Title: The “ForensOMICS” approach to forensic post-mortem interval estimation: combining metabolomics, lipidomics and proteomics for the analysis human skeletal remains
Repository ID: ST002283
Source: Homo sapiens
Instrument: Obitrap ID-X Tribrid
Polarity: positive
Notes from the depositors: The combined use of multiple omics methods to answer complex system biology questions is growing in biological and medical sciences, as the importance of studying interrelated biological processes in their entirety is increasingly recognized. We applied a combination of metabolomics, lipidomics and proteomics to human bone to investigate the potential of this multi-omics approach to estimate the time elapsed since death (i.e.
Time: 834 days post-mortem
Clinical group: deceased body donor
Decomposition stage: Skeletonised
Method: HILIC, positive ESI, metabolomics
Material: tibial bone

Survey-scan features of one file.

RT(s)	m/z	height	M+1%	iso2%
563	485.2823	4.2e4	-	-
564	426.2342	5.9e4	-	-
564	243.1445	2.6e5	13	-
564	329.1811	1.4e5	13	-
564	238.1155	8.4e4	-	-
565	272.1709	1.1e5	-	-
565	270.1553	9.4e4	-	-
565	111.0913	9.2e4	-	-
565	216.1337	7.1e4	-	-
565	442.1924	6.3e4	-	-
565	301.2338	3.0e5	16	-
565	155.0811	7.2e4	-	-
565	127.0862	7.0e4	-	-
566	335.2181	2.0e5	17	-
566	172.1076	1.8e5	9	-
566	194.0895	2.0e5	9	-
566	350.1793	4.7e4	-	-
567	228.1336	1.0e5	-	-
567	196.1052	4.2e4	-	-
567	174.1232	1.1e5	-	-
567	267.1422	9.3e4	-	-
567	291.1419	4.8e4	-	-
568	286.1866	2.4e5	15	-
568	244.2125	1.1e5	-	-
568	245.1600	7.1e4	-	-
568	400.2183	6.4e4	22	-
568	328.1967	6.2e4	-	-
568	269.1600	6.1e4	-	-
568	463.2277	5.1e4	-	-
569	242.1493	7.8e4	-	-
569	542.2914	7.2e4	45	-
569	202.1181	4.9e4	-	-
569	522.2637	4.6e4	-	-
569	126.0546	2.5e5	-	-
569	427.2404	7.9e4	-	-
569	471.2552	7.4e4	21	-
569	366.1745	5.5e4	-	-
570	356.2035	1.7e5	17	-
570	335.1680	1.3e5	-	-
570	272.1597	7.4e4	-	-
570	430.9130	2.7e5	-	-
570	158.9636	1.9e5	-	-
570	362.9257	1.9e5	-	-
570	498.9002	1.2e5	-	-
570	566.8869	1.2e5	-	-
570	294.9381	1.1e5	-	-
570	216.9221	1.1e5	-	-
570	173.4589	9.9e4	-	-
570	424.8963	8.4e4	-	-
570	313.1862	7.7e4	-	-
570	702.8617	6.9e4	-	-
570	201.2401	6.7e4	-	-
570	420.8844	6.7e4	-	-
570	371.2397	5.8e4	-	-
570	492.8832	5.6e4	-	-
570	634.8744	5.3e4	-	-
570	483.2188	5.1e4	-	-
570	164.9200	4.7e4	-	-
570	243.9410	4.4e4	-	-
570	352.8969	4.2e4	-	-
572	336.1633	2.4e5	16	-
572	314.1813	1.2e5	-	-
572	394.2080	7.2e4	-	-
572	246.1918	6.6e4	-	-
573	358.2077	1.2e5	-	-
573	227.0996	9.3e4	-	-
573	165.0629	8.8e4	-	-
573	467.2602	8.5e4	-	-
573	144.0781	4.3e4	-	-
574	258.1304	1.8e5	11	-
574	380.1903	1.4e5	-	-
574	189.1228	7.4e4	-	-
574	309.1524	5.6e4	-	-
575	306.8936	6.5e4	-	-
575	218.9191	5.0e4	-	-
575	323.1681	4.4e4	-	-
576	130.1586	3.0e5	-	-
576	489.2429	9.7e4	-	-
576	537.6748	5.4e4	-	-
576	504.2533	4.6e4	-	-
576	835.5836	4.6e4	-	-
577	186.1344	2.3e5	-	-
577	301.1974	7.6e4	-	-
577	230.1969	5.9e4	-	-
577	621.3909	5.1e4	-	-
577	948.7169	4.8e4	-	-
578	288.9211	2.0e5	-	-
578	173.4606	1.8e5	-	-
578	243.1444	1.8e5	16	-
578	168.0739	1.6e5	-	-
578	281.1002	7.9e4	-	-
578	356.9088	7.2e4	-	-
578	115.0862	5.9e4	-	-
578	401.2250	5.7e4	-	-
578	279.1420	5.6e4	-	-
578	488.8714	5.3e4	-	-
579	173.0916	1.7e5	-	-
579	468.2557	6.9e4	-	-
579	385.2193	6.4e4	-	-
579	243.1557	5.1e4	-	-
580	490.2375	8.1e4	31	-
580	412.2186	6.8e4	-	-
580	651.3084	6.5e4	-	-
580	341.1813	4.3e4	-	-
580	126.0545	2.7e5	-	-
580	397.2189	1.8e5	21	-
580	356.2032	7.2e4	-	-
581	419.2009	1.9e5	24	-
581	244.2124	1.6e5	13	-
581	455.2605	1.3e5	-	-
581	186.1231	1.2e5	-	-
581	421.2165	8.2e4	-	-
581	399.2347	9.4e4	-	-
582	330.1874	2.3e5	15	-
582	182.0894	1.8e5	-	-
582	355.1970	1.4e5	-	-
582	477.2425	8.1e4	-	-
582	300.1657	5.8e4	-	-
582	322.1476	5.4e4	-	-
582	362.1792	5.2e4	-	-
582	548.3919	4.8e4	-	-
582	456.2563	4.2e4	-	-
583	356.1920	2.7e5	17	-
583	378.1744	2.1e5	13	-
583	377.1791	7.7e4	-	-
583	569.3129	4.8e4	-	-
583	478.2379	4.8e4	-	-
583	244.1284	4.2e4	-	-
583	328.1967	1.2e5	-	-
583	526.2964	6.2e4	-	-
583	384.2237	4.3e4	-	-
584	230.0950	2.1e5	14	-
584	689.9916	7.9e4	-	-
584	366.1744	7.7e4	21	-
584	601.9395	7.6e4	-	-
584	252.0769	4.9e4	-	-
584	310.1477	4.3e4	-	-
584	281.1323	4.7e4	-	-
584	372.2715	4.6e4	-	-
585	344.1921	4.3e4	-	-
585	396.2235	2.4e5	16	-
585	418.2054	7.2e4	-	-
585	561.2738	4.9e4	30	-
586	239.1107	1.7e5	-	-
587	173.0915	1.6e5	-	-
587	329.1923	6.6e4	-	-
587	260.1598	6.2e4	-	-
587	130.1586	2.3e5	-	-
587	407.2008	1.1e5	20	-
587	350.1793	9.8e4	-	-
587	315.1654	7.8e4	-	-
587	581.3139	7.2e4	32	-
588	118.0858	2.2e5	-	-
588	534.2635	5.8e4	-	-
588	455.3082	5.1e4	-	-
588	468.2557	1.2e5	20	-
589	130.1586	3.0e5	-	-
589	490.2375	2.4e5	19	-
589	266.1104	6.1e4	-	-
589	323.1108	5.1e4	-	-
591	341.1814	2.8e5	17	-
591	300.1658	2.4e5	13	-
591	295.1369	1.1e5	-	-
591	555.2981	7.5e4	-	-
591	301.2338	7.1e4	-	-
591	343.2083	4.9e4	-	-
591	224.1000	4.9e4	-	-
592	392.1902	9.4e4	-	-
592	370.2082	8.8e4	-	-
592	557.4115	8.5e4	-	-
592	285.2025	6.3e4	-	-
592	520.2479	4.6e4	-	-
593	489.2423	2.3e5	-	-
593	467.2603	2.0e5	-	-
593	593.9422	1.4e5	-	-
593	173.4598	1.1e5	-	-
593	660.4829	8.8e4	-	-
593	645.9655	7.8e4	-	-
593	535.3987	7.6e4	-	-
593	667.9787	6.9e4	-	-
593	748.5345	6.9e4	61	-
593	726.5221	6.5e4	-	-
593	504.3371	5.7e4	-	-
593	314.1813	5.5e4	-	-
593	187.0506	5.3e4	-	-
593	858.0986	4.9e4	-	-
593	624.4545	4.7e4	-	-
593	568.3072	4.4e4	-	-
593	239.1108	9.8e4	-	-
594	393.1855	1.4e5	-	-
594	336.1633	8.8e4	-	-
594	535.2586	8.0e4	-	-
595	681.4925	2.7e5	63	-
595	432.2796	2.6e5	26	-
595	259.1393	2.4e5	11	-
595	469.2396	2.4e5	11	-
595	476.3056	2.4e5	-	-
595	637.4666	2.3e5	91	-
595	281.1212	2.2e5	12	-
595	725.5189	2.2e5	-	-
595	703.5056	2.1e5	80	-
595	615.4533	2.0e5	78	-
595	571.4273	2.0e5	-	-
595	769.5449	2.0e5	49	-
595	520.3314	1.9e5	34	-
595	593.4403	1.8e5	-	-
595	564.3574	1.8e5	28	-
595	623.4510	1.5e5	51	-
595	527.4014	1.3e5	49	-
595	747.5317	1.3e5	110	-
595	505.3886	1.3e5	-	-
595	813.5702	1.3e5	-	-
595	549.4145	1.2e5	110	-
595	579.4248	1.2e5	67	-
595	371.2036	1.2e5	-	-
595	645.4639	1.1e5	-	-
595	174.4589	1.1e5	55	-
595	601.4378	1.1e5	-	-
595	652.4099	1.0e5	-	-
595	372.2590	9.3e4	-	-
595	452.2496	8.9e4	-	-
595	711.5035	8.8e4	113	-
595	463.2269	8.7e4	-	-
595	791.5573	8.6e4	101	-
595	464.2223	8.6e4	-	-
595	285.1658	8.5e4	-	-
595	441.2448	8.5e4	-	-
595	755.5297	8.5e4	-	-
595	416.2847	8.4e4	-	-
595	358.2078	8.3e4	-	-
595	427.2291	8.0e4	-	-
595	284.2060	7.9e4	-	-
595	733.5161	7.9e4	101	-
595	523.0001	7.4e4	54	-
595	553.3078	7.3e4	-	-
595	442.2407	7.0e4	-	-
595	740.4618	7.0e4	-	-
595	777.5422	7.0e4	-	-
595	460.3110	7.0e4	-	-
595	577.7425	7.0e4	-	-
595	665.4174	6.6e4	62	-
595	321.1524	6.6e4	-	-
595	643.4052	6.5e4	74	-
595	904.6899	6.2e4	-	-
595	603.2847	6.0e4	-	-
595	305.1563	5.9e4	-	-
595	799.5543	5.9e4	-	-
595	668.4805	5.9e4	-	-
595	731.4559	5.7e4	75	-
595	696.4356	5.6e4	-	-
595	563.0668	5.6e4	-	-
595	533.3395	5.1e4	-	-
595	552.6847	5.1e4	-	-
595	860.6644	5.0e4	-	-
595	709.9453	5.0e4	-	-
595	203.1133	4.9e4	-	-
595	581.3072	4.7e4	-	-
595	513.8872	4.4e4	-	-
595	857.5964	4.3e4	-	-
595	178.1221	4.3e4	-	-
595	484.2614	4.2e4	-	-
595	537.6751	4.2e4	-	-
595	299.1705	1.6e5	20	-
595	302.1814	8.5e4	19	-
595	230.1492	5.4e4	-	-
596	236.1497	5.7e4	-	-
596	449.2113	4.7e4	-	-
596	324.1633	8.1e4	-	-
597	168.0738	3.0e5	-	-
597	413.2250	6.0e4	-	-
597	198.0843	5.4e4	-	-
597	566.2915	5.1e4	35	-
598	609.3333	4.5e4	-	-
599	426.2456	6.3e4	-	-
599	510.2661	6.1e4	-	-
599	287.2182	2.4e5	10	-
599	453.2450	1.7e5	22	-
599	253.1264	1.5e5	-	-
599	398.2028	1.2e5	23	-
599	231.1445	9.4e4	-	-
599	382.2559	7.0e4	-	-
599	437.2111	6.8e4	-	-
599	463.2770	5.1e4	-	-
600	118.0859	2.3e5	-	-
600	475.2267	1.3e5	20	-
600	356.1922	1.2e5	-	-
600	393.1855	9.6e4	-	-
600	404.1899	8.1e4	-	-
600	378.1746	7.7e4	-	-
600	322.1477	5.2e4	-	-
600	532.2480	5.2e4	-	-
600	429.2924	4.7e4	-	-
600	382.2082	2.9e5	19	-
600	315.1766	1.2e5	-	-
600	357.1762	5.8e4	-	-
601	372.1874	1.3e5	20	-
602	330.1763	5.3e4	-	-
602	301.2338	9.7e4	13	-
602	509.2704	7.9e4	-	-
602	531.2524	5.9e4	-	-
603	413.2138	1.5e5	18	-
603	370.2081	5.3e4	-	-
604	301.1498	1.6e5	18	-
604	435.1954	9.4e4	-	-
604	456.2559	5.7e4	-	-
604	269.1213	4.5e4	-	-
604	511.2497	4.2e4	-	-
604	251.1107	5.8e4	-	-
606	295.1368	8.4e4	-	-
606	246.1441	3.0e5	8	-
606	454.2289	1.1e5	-	-
606	132.0651	1.1e5	-	-
607	464.2217	8.5e4	20	-
607	443.3080	4.9e4	-	-
608	384.2715	2.0e5	24	-
608	726.0205	1.4e5	-	-
608	667.4771	1.2e5	-	-
608	608.3836	1.0e5	-	-
608	173.4581	9.7e4	-	-
608	260.1709	8.8e4	-	-
608	328.2321	8.3e4	-	-
608	244.1285	7.5e4	-	-
608	606.3233	7.3e4	-	-
608	561.2747	6.5e4	37	-
608	322.1477	6.4e4	-	-
608	836.0856	6.3e4	-	-
608	594.4439	6.3e4	-	-
608	437.2352	6.2e4	-	-
608	513.3856	6.1e4	-	-
608	505.8900	5.9e4	-	-
608	535.9005	5.8e4	-	-
608	816.6391	5.7e4	-	-
608	442.2403	5.7e4	-	-
608	477.3091	5.6e4	-	-
608	500.3294	5.6e4	-	-
608	533.7166	5.5e4	-	-
608	778.0443	5.4e4	-	-
608	687.4306	5.4e4	-	-
608	596.3153	5.3e4	-	-
608	646.4674	5.2e4	-	-
608	705.0113	5.2e4	-	-
608	499.2503	5.0e4	-	-
608	385.2193	4.9e4	-	-
608	948.7164	4.7e4	31	-
608	483.3757	4.7e4	-	-
608	367.1698	4.6e4	-	-
608	621.8937	4.6e4	-	-
608	344.1922	4.6e4	-	-
608	538.2974	4.5e4	-	-
608	572.4308	4.5e4	-	-
608	799.5551	4.4e4	85	-
608	653.4132	4.4e4	-	-
608	554.2920	4.4e4	-	-
608	427.2292	4.3e4	-	-
608	387.2096	4.3e4	-	-
608	753.4693	4.2e4	73	-
608	230.1968	1.6e5	-	-
610	296.1321	1.3e5	-	-
610	392.1901	1.1e5	-	-
610	416.2438	5.6e4	-	-
610	366.1745	4.9e4	-	-
610	347.9620	8.3e4	-	-
610	113.0705	6.8e4	-	-
610	469.2508	6.3e4	-	-
610	414.1977	6.1e4	-	-
610	361.1087	5.6e4	-	-
610	197.0316	4.6e4	-	-
611	325.9798	1.2e5	-	-
611	352.1584	9.0e4	-	-
611	257.9925	8.6e4	-	-
611	160.0729	7.9e4	-	-
611	243.0280	4.6e4	-	-
611	339.0144	8.3e4	-	-
611	271.0268	5.3e4	-	-
612	189.1340	2.1e5	-	-
612	118.0858	1.9e5	-	-
612	475.2265	7.1e4	-	-
612	159.0684	5.0e4	-	-
612	330.1761	4.6e4	-	-
613	510.2658	1.1e5	24	-
613	393.1855	1.0e5	-	-
613	225.0951	8.3e4	-	-
613	412.2185	6.9e4	-	-
613	453.2448	6.7e4	-	-
613	532.2477	5.0e4	-	-
613	358.2555	4.7e4	-	-
614	173.0915	1.6e5	-	-
614	341.1247	1.2e5	-	-
614	309.1524	7.5e4	-	-
614	592.2800	6.2e4	-	-
615	229.1176	2.2e5	10	-
615	443.2355	6.3e4	-	-
616	380.2401	4.8e4	-	-
618	228.1813	2.7e5	15	-
618	343.2083	8.9e4	-	-
618	357.1762	5.6e4	-	-
618	358.2556	7.9e4	-	-
618	441.2449	6.7e4	-	-
618	463.2270	6.0e4	-	-
618	495.7947	4.2e4	99	-
